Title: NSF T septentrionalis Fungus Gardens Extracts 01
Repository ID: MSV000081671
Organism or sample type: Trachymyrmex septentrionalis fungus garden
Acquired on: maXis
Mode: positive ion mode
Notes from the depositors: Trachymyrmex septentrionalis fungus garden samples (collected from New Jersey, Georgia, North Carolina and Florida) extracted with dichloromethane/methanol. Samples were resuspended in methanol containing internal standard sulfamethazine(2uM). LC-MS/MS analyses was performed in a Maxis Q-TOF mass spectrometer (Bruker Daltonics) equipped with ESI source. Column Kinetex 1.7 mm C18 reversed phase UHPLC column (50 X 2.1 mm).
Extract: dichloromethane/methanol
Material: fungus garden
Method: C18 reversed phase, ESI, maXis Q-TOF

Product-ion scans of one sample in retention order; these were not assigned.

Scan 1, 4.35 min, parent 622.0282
[(185.1311, 109)|(247.1693, 111)|(247.9363, 93)|(273.1486, 107)|(333.9529, 101)|(356.1717, 93)|(392.0952, 92)|(445.0912, 111)|(445.2312, 95)|(493.7752, 111)|(540.0083, 156)|(574.0600, 103)|(596.6591, 107)|(622.0275, 999)]

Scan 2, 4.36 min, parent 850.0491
[(192.0731, 118)|(221.1526, 120)|(365.2303, 124)|(427.0902, 145)|(474.1531, 151)|(519.2789, 136)|(547.2480, 110)|(553.5541, 130)|(598.0435, 106)|(623.1794, 106)|(697.6490, 118)|(799.0380, 147)|(808.0024, 999)|(808.9964, 123)]

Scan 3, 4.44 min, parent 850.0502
[(279.2240, 121)|(327.2050, 113)|(420.2053, 119)|(444.1845, 116)|(471.0593, 274)|(490.9851, 158)|(512.2908, 126)|(563.1860, 134)|(577.1176, 119)|(622.1071, 182)|(748.2943, 120)|(758.6626, 148)|(808.0038, 999)|(808.9882, 255)]

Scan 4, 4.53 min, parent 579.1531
[(182.0148, 100)|(263.1010, 77)|(271.0576, 999)|(272.0645, 134)|(273.0854, 196)|(327.2368, 80)|(347.2170, 87)|(352.1403, 81)|(381.1074, 77)|(485.5385, 77)|(545.2654, 134)|(559.2780, 94)|(577.2557, 122)|(577.3346, 100)]

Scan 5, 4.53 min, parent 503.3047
[(199.1470, 275)|(230.1038, 161)|(287.1660, 169)|(303.1548, 164)|(314.1853, 182)|(379.2542, 203)|(436.0245, 195)|(442.3087, 167)|(443.2094, 179)|(445.1848, 204)|(457.3002, 198)|(483.3160, 175)|(501.2530, 235)|(501.3178, 999)]

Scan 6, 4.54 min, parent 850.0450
[(266.9398, 134)|(349.0755, 182)|(355.1794, 147)|(376.2572, 149)|(532.2983, 135)|(591.1525, 160)|(648.3000, 134)|(673.3977, 145)|(735.2081, 173)|(744.2716, 149)|(757.0266, 169)|(792.9318, 137)|(807.9963, 999)|(809.0045, 280)]

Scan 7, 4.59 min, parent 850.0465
[(359.2272, 129)|(399.1500, 128)|(410.0475, 114)|(457.6691, 179)|(561.1987, 141)|(565.3295, 124)|(567.1299, 114)|(634.9128, 125)|(664.7113, 169)|(667.4227, 128)|(720.7182, 136)|(754.7821, 145)|(807.9974, 999)|(808.9918, 119)]

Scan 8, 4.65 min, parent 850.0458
[(333.1039, 181)|(355.2360, 163)|(380.1212, 154)|(437.2116, 150)|(490.5946, 172)|(597.1110, 194)|(605.1268, 178)|(607.2203, 156)|(715.5375, 227)|(804.3066, 150)|(807.9976, 999)|(808.9977, 218)|(810.0060, 176)|(837.3206, 152)]

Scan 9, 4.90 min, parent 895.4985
[(269.2318, 35)|(322.2443, 37)|(330.9237, 39)|(352.0951, 35)|(398.6835, 37)|(441.3769, 38)|(531.1893, 39)|(589.5471, 43)|(626.3796, 42)|(678.7160, 40)|(763.5684, 43)|(881.8383, 44)|(884.1301, 49)|(895.5065, 999)]

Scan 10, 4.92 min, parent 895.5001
[(346.9525, 39)|(361.1974, 46)|(380.8575, 49)|(402.0749, 41)|(471.0499, 39)|(473.0751, 40)|(485.3199, 38)|(507.2017, 45)|(536.1986, 40)|(596.7274, 57)|(674.1107, 54)|(726.2612, 39)|(839.4535, 38)|(895.5000, 999)]

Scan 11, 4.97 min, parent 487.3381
[(189.1589, 298)|(199.1010, 183)|(208.0769, 222)|(217.1582, 298)|(235.2056, 197)|(239.1065, 217)|(282.1527, 203)|(287.2105, 183)|(315.0836, 242)|(381.2998, 207)|(384.1194, 193)|(407.2636, 228)|(441.3367, 423)|(487.3389, 999)]

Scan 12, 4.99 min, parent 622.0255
[(181.1185, 128)|(279.0925, 167)|(316.1134, 132)|(333.1389, 141)|(389.0698, 113)|(437.3382, 144)|(468.3160, 144)|(476.0024, 116)|(478.0093, 123)|(515.1485, 176)|(548.2394, 131)|(558.0099, 187)|(575.2812, 119)|(622.0311, 999)]

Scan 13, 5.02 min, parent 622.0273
[(251.0578, 137)|(256.0468, 140)|(264.2393, 119)|(269.0118, 139)|(298.9779, 124)|(435.8989, 133)|(443.2210, 127)|(456.0064, 122)|(458.2975, 221)|(464.1493, 145)|(494.5888, 130)|(561.3090, 146)|(619.3344, 119)|(622.0302, 999)]

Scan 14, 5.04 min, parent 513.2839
[(190.1352, 333)|(244.1928, 341)|(245.1395, 345)|(257.1539, 406)|(273.1059, 317)|(331.0846, 369)|(377.2640, 366)|(387.2194, 512)|(389.1716, 361)|(399.8787, 455)|(455.2058, 341)|(455.2838, 999)|(457.2831, 422)|(473.2618, 394)]

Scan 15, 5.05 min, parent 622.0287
[(259.2099, 117)|(260.0358, 128)|(311.0803, 130)|(329.1367, 129)|(393.9706, 102)|(468.2116, 131)|(480.2153, 108)|(535.0079, 133)|(558.0310, 113)|(562.8754, 119)|(583.0286, 138)|(620.3005, 144)|(620.4140, 107)|(622.0291, 999)]

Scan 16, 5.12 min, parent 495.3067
[(233.1155, 130)|(244.1833, 148)|(251.1262, 148)|(255.1388, 158)|(259.1323, 142)|(266.1249, 180)|(273.1974, 187)|(354.9565, 138)|(373.1589, 162)|(393.1437, 190)|(409.2066, 156)|(424.2553, 138)|(437.2589, 449)|(495.3118, 999)]

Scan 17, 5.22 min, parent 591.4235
[(175.1457, 158)|(177.1600, 171)|(201.1649, 292)|(203.1768, 272)|(207.2001, 142)|(221.1904, 253)|(241.1937, 166)|(272.2463, 146)|(327.2661, 178)|(423.3601, 797)|(424.3652, 149)|(441.3695, 999)|(442.3688, 480)|(459.3799, 231)]

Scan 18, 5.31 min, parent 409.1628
[(181.0975, 77)|(195.0623, 107)|(219.1023, 89)|(240.1530, 102)|(248.1563, 100)|(277.0901, 106)|(293.0636, 84)|(295.1478, 78)|(331.0171, 92)|(333.2014, 84)|(349.1886, 87)|(380.0411, 94)|(394.1641, 83)|(409.1587, 999)]

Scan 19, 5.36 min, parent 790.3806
[(194.0762, 74)|(267.1219, 87)|(268.1245, 71)|(387.1826, 452)|(409.1628, 999)|(440.1555, 90)|(469.1581, 83)|(477.0699, 76)|(502.9623, 75)|(520.7340, 100)|(530.6067, 80)|(567.0530, 77)|(592.8942, 77)|(620.9843, 86)]

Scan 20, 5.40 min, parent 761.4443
[(260.1942, 120)|(284.1378, 127)|(317.1634, 109)|(328.1226, 142)|(409.1590, 130)|(470.3370, 142)|(479.1581, 131)|(531.3092, 134)|(578.5353, 143)|(633.2888, 153)|(651.1765, 130)|(667.3043, 117)|(729.2642, 121)|(761.4417, 999)]

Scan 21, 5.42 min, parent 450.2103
[(188.1408, 276)|(269.1011, 178)|(285.1843, 164)|(286.9708, 168)|(319.2110, 195)|(330.1675, 294)|(331.1324, 148)|(335.1863, 310)|(337.0220, 154)|(344.0492, 158)|(364.9622, 188)|(390.1866, 999)|(402.0297, 154)|(450.2082, 640)]

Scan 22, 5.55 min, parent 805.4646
[(253.1164, 122)|(309.0982, 106)|(391.2440, 101)|(443.3765, 105)|(469.3263, 110)|(516.7469, 88)|(531.3118, 90)|(539.8987, 100)|(548.2261, 99)|(550.8773, 104)|(560.6944, 112)|(683.0548, 112)|(695.7003, 88)|(805.4731, 999)]

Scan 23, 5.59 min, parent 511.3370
[(200.0930, 151)|(227.9442, 147)|(229.0683, 140)|(270.2287, 156)|(278.0048, 129)|(317.2190, 171)|(320.8790, 137)|(347.0946, 158)|(361.1959, 182)|(386.0039, 135)|(410.1569, 154)|(447.0794, 149)|(467.3439, 159)|(511.3342, 999)]

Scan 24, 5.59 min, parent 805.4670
[(220.9807, 161)|(226.8166, 126)|(227.1654, 135)|(351.0544, 110)|(486.7349, 103)|(511.0705, 127)|(512.2423, 101)|(522.2520, 101)|(559.1024, 103)|(631.4100, 101)|(642.9273, 112)|(726.4437, 119)|(749.0673, 120)|(805.4690, 999)]

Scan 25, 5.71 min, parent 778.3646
[(195.1023, 999)|(229.0751, 157)|(335.2217, 157)|(341.2580, 143)|(379.1331, 145)|(388.1804, 166)|(395.1322, 141)|(471.1913, 167)|(493.7096, 146)|(513.2952, 181)|(654.9755, 152)|(681.2951, 150)|(693.2587, 162)|(729.3914, 152)]

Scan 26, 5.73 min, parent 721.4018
[(325.2232, 78)|(333.2052, 404)|(334.2019, 68)|(335.2198, 999)|(337.1934, 72)|(337.2234, 96)|(393.0885, 81)|(409.1735, 571)|(410.1810, 204)|(412.2764, 61)|(497.5859, 69)|(545.9449, 78)|(564.1973, 70)|(671.3636, 68)]

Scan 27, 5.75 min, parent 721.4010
[(189.1613, 107)|(251.0805, 118)|(333.2000, 148)|(334.2043, 205)|(335.2184, 546)|(336.2214, 215)|(337.1043, 277)|(409.1754, 999)|(410.1856, 152)|(441.3894, 100)|(475.0669, 102)|(487.1108, 115)|(489.1445, 106)|(513.1975, 111)]

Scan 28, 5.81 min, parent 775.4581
[(222.9170, 140)|(250.1122, 222)|(432.2600, 159)|(437.1945, 914)|(438.1965, 339)|(440.2062, 145)|(501.2097, 139)|(593.9037, 163)|(660.9504, 166)|(661.4109, 159)|(678.9606, 178)|(720.4095, 196)|(739.4385, 149)|(775.4655, 999)]

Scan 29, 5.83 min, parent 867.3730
[(356.0795, 39)|(435.2007, 35)|(437.1916, 116)|(438.1933, 32)|(439.2020, 35)|(453.1652, 999)|(453.2763, 32)|(454.1705, 295)|(455.1695, 111)|(455.2290, 33)|(455.3284, 32)|(456.1797, 42)|(531.1433, 32)]

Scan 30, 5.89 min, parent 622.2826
[(240.1754, 264)|(337.1948, 147)|(382.2049, 240)|(396.2178, 158)|(442.2059, 246)|(443.2250, 185)|(502.2376, 440)|(503.2442, 354)|(540.0129, 160)|(562.2620, 876)|(563.2697, 147)|(565.3222, 175)|(569.3484, 168)|(622.2780, 999)]

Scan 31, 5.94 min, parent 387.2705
[(187.1082, 77)|(195.0326, 117)|(196.1030, 66)|(233.0485, 69)|(242.0842, 67)|(251.1007, 63)|(276.0768, 68)|(278.1405, 62)|(285.0997, 76)|(288.9501, 96)|(368.8919, 79)|(369.1840, 84)|(375.0189, 44)|(387.2715, 999)]

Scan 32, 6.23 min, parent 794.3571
[(292.2064, 83)|(335.2186, 75)|(351.0061, 77)|(423.2314, 73)|(487.9526, 89)|(509.9604, 89)|(543.2390, 74)|(549.2520, 91)|(636.9102, 88)|(672.8164, 124)|(674.2991, 177)|(734.3342, 400)|(735.3398, 186)|(794.3522, 999)]

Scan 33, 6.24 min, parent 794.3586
[(182.1089, 97)|(292.1997, 195)|(337.2688, 182)|(364.7417, 172)|(452.1621, 97)|(538.6013, 139)|(604.1214, 108)|(614.2886, 189)|(674.3024, 148)|(734.3409, 437)|(734.9166, 106)|(735.0144, 95)|(735.3738, 146)|(794.3554, 999)]

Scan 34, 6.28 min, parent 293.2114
[(188.1383, 173)|(230.2250, 44)|(247.0635, 114)|(257.1370, 103)|(285.0795, 146)|(293.2148, 999)]

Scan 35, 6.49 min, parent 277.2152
[(192.8799, 85)|(195.0895, 360)|(201.1520, 91)|(224.1275, 999)|(226.0736, 105)|(244.9930, 109)|(251.1382, 112)|(255.8374, 67)]

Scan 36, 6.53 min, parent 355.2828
[(195.1708, 154)|(199.1145, 151)|(200.1333, 100)|(215.1094, 155)|(258.0627, 115)|(258.0872, 161)|(264.1924, 107)|(317.1773, 233)|(319.1877, 237)|(320.2510, 175)|(327.1440, 110)|(335.1939, 999)|(336.1930, 128)|(353.1959, 395)]

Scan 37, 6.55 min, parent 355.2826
[(178.0542, 168)|(200.1295, 122)|(222.9503, 122)|(260.8646, 155)|(273.2172, 150)|(295.1229, 115)|(312.2504, 125)|(317.1777, 375)|(318.1777, 203)|(335.1907, 999)|(336.1945, 112)|(339.1761, 157)|(339.2179, 287)|(353.2027, 588)]

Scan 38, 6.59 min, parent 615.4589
[(301.2136, 103)|(302.2151, 31)|(319.2250, 999)|(320.2286, 156)|(321.2344, 35)|(335.2061, 33)]

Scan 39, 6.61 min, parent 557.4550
[(175.1459, 108)|(257.2263, 147)|(277.2124, 118)|(282.2263, 88)|(299.2378, 134)|(311.2398, 170)|(337.0953, 95)|(401.3381, 119)|(429.3600, 141)|(449.1115, 88)|(520.2265, 92)|(522.3470, 97)|(539.4375, 167)|(557.4521, 999)]

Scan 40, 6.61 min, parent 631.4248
[(245.1241, 59)|(260.1562, 63)|(317.1799, 490)|(319.1901, 64)|(319.2195, 126)|(333.2016, 66)|(335.1880, 944)|(336.1927, 249)|(337.2349, 151)|(353.2005, 999)|(354.2083, 215)|(371.2053, 176)|(572.2540, 70)|(629.3734, 88)]

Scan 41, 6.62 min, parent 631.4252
[(267.1790, 95)|(275.1312, 105)|(317.1801, 278)|(333.1751, 117)|(335.1885, 999)|(335.2677, 163)|(337.1036, 142)|(337.1933, 109)|(353.1992, 315)|(354.2041, 186)|(369.2385, 101)|(411.9666, 90)|(448.1376, 122)|(515.7946, 94)]

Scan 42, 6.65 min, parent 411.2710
[(183.0636, 105)|(188.8528, 91)|(211.0931, 150)|(212.1056, 124)|(225.1083, 143)|(278.2521, 90)|(281.1360, 999)|(282.1381, 76)|(288.1983, 102)|(297.2185, 95)|(297.7959, 112)|(319.2046, 102)|(370.3142, 80)|(394.2758, 98)]

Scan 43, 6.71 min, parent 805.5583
[(206.1285, 346)|(219.1301, 153)|(247.1301, 999)|(248.1354, 571)|(317.2139, 441)|(335.2187, 450)|(351.1784, 119)|(490.9897, 104)|(493.3241, 314)|(495.2967, 146)|(495.3387, 162)|(496.3624, 110)|(613.2717, 105)|(689.3383, 107)]

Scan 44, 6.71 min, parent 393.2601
[(233.1910, 152)|(241.0673, 140)|(255.0832, 96)|(259.0869, 68)|(269.1156, 311)|(287.1115, 86)|(311.2295, 112)|(313.1337, 110)|(325.1306, 130)|(393.2568, 999)]

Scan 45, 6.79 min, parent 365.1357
[(229.1084, 47)|(243.1025, 183)|(249.1557, 92)|(251.0788, 44)|(275.1185, 85)|(277.1431, 96)|(284.2657, 104)|(284.2910, 78)|(305.2153, 44)|(321.9401, 67)|(323.1284, 55)|(342.9117, 65)|(350.3503, 66)|(365.1378, 999)]

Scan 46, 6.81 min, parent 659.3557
[(271.0870, 39)|(317.2054, 47)|(321.1143, 51)|(343.2317, 47)|(349.2339, 170)|(355.1479, 40)|(356.1572, 41)|(363.2062, 70)|(365.1362, 999)|(366.1383, 194)|(416.2118, 44)|(491.7680, 42)|(657.4357, 52)|(657.4847, 52)]

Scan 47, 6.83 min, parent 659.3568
[(243.1147, 54)|(247.0859, 54)|(247.2255, 51)|(251.0933, 52)|(277.1381, 61)|(293.2224, 49)|(295.2287, 54)|(345.1593, 46)|(349.2313, 152)|(349.2678, 112)|(351.2379, 74)|(363.2423, 57)|(365.1361, 999)|(366.1383, 252)]

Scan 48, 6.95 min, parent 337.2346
[(177.0707, 546)|(194.1523, 312)|(264.1883, 302)|(275.1183, 343)|(285.1364, 411)|(296.2615, 557)|(297.2562, 297)|(303.2294, 291)|(319.1928, 999)|(320.2086, 297)|(321.2215, 479)|(327.0200, 245)|(330.9124, 453)|(335.1891, 401)]

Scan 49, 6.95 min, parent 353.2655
[(183.9776, 54)|(185.1332, 45)|(218.0450, 40)|(296.2565, 33)|(319.0562, 67)|(319.1983, 216)|(330.1238, 44)|(331.1419, 30)|(333.1447, 42)|(335.1940, 31)|(337.2050, 999)|(337.3337, 42)|(338.2124, 178)|(351.2545, 72)]

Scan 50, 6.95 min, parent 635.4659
[(221.1160, 76)|(319.1965, 310)|(320.2021, 58)|(321.2395, 928)|(322.2405, 202)|(335.1250, 453)|(336.1299, 92)|(337.2049, 999)|(338.1087, 55)|(338.2038, 205)|(338.2363, 94)|(355.2194, 261)|(356.2225, 60)|(373.2246, 66)]

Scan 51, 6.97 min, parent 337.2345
[(187.1127, 621)|(205.0801, 464)|(221.1142, 699)|(231.0925, 507)|(261.0585, 535)|(268.1607, 585)|(276.0678, 699)|(276.2257, 535)|(278.2500, 963)|(280.2228, 699)|(315.1984, 828)|(319.1953, 999)|(320.1999, 493)|(335.1991, 593)]

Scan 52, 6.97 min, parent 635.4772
[(210.1174, 57)|(221.1121, 171)|(235.1307, 113)|(319.1911, 191)|(319.2266, 126)|(321.2398, 999)|(322.2435, 261)|(335.1244, 294)|(336.1307, 69)|(337.2084, 621)|(337.2301, 611)|(338.2328, 224)|(355.2153, 217)|(356.2147, 62)]

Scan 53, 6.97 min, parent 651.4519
[(221.1135, 341)|(235.1311, 650)|(257.1061, 325)|(277.2198, 319)|(335.1261, 781)|(335.1965, 418)|(337.2042, 999)|(337.2297, 569)|(338.2070, 448)|(353.1935, 704)|(353.2643, 272)|(354.1905, 388)|(355.2139, 495)|(649.4415, 549)]

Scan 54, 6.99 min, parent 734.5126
[(207.0984, 999)|(208.1022, 123)|(217.1116, 100)|(266.1396, 202)|(335.1801, 103)|(337.2078, 152)|(372.2325, 108)|(420.2707, 631)|(421.2690, 145)|(422.2761, 85)|(439.2269, 108)|(478.1858, 108)|(603.3290, 88)|(658.9789, 98)]

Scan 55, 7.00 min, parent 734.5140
[(207.1002, 999)|(235.0899, 125)|(295.1573, 138)|(300.1136, 141)|(319.2206, 184)|(337.1106, 151)|(351.6804, 132)|(355.2242, 167)|(374.2292, 198)|(377.2186, 164)|(409.2919, 124)|(420.2727, 539)|(457.1769, 128)|(529.2897, 138)]

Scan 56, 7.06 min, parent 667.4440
[(211.0624, 101)|(217.0752, 203)|(229.0750, 422)|(230.0790, 182)|(243.0949, 105)|(247.0829, 753)|(248.0897, 142)|(261.1042, 116)|(335.1939, 227)|(351.2518, 270)|(353.2000, 999)|(353.2656, 370)|(354.2084, 116)|(371.2092, 693)]

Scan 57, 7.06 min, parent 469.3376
[(187.1471, 168)|(189.1625, 580)|(190.1647, 178)|(191.1820, 251)|(199.1440, 132)|(211.1522, 168)|(233.1517, 522)|(249.1794, 137)|(271.2045, 155)|(317.2061, 194)|(329.2737, 154)|(405.3176, 173)|(423.3278, 999)|(424.3278, 248)]

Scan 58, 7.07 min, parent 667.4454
[(211.0618, 158)|(229.0759, 611)|(247.0854, 999)|(259.0852, 107)|(335.1914, 306)|(336.2002, 114)|(351.1808, 103)|(351.2516, 340)|(352.2480, 112)|(353.1982, 842)|(353.2706, 116)|(354.2019, 213)|(371.2103, 866)|(372.2186, 108)]

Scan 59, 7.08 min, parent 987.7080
[(217.0813, 184)|(229.0795, 172)|(247.0847, 107)|(251.0775, 50)|(341.2061, 311)|(342.2064, 68)|(353.1999, 84)|(354.2013, 60)|(355.1977, 54)|(359.2169, 999)|(360.2194, 146)|(371.2079, 71)|(372.2128, 61)|(375.2057, 58)]

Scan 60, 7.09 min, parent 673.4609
[(207.0988, 95)|(217.0830, 227)|(229.0818, 999)|(230.0800, 75)|(233.0687, 94)|(287.0932, 72)|(319.2351, 78)|(339.1763, 77)|(341.2041, 342)|(357.1923, 96)|(359.2209, 168)|(380.2412, 80)|(389.3287, 76)|(599.2512, 106)]
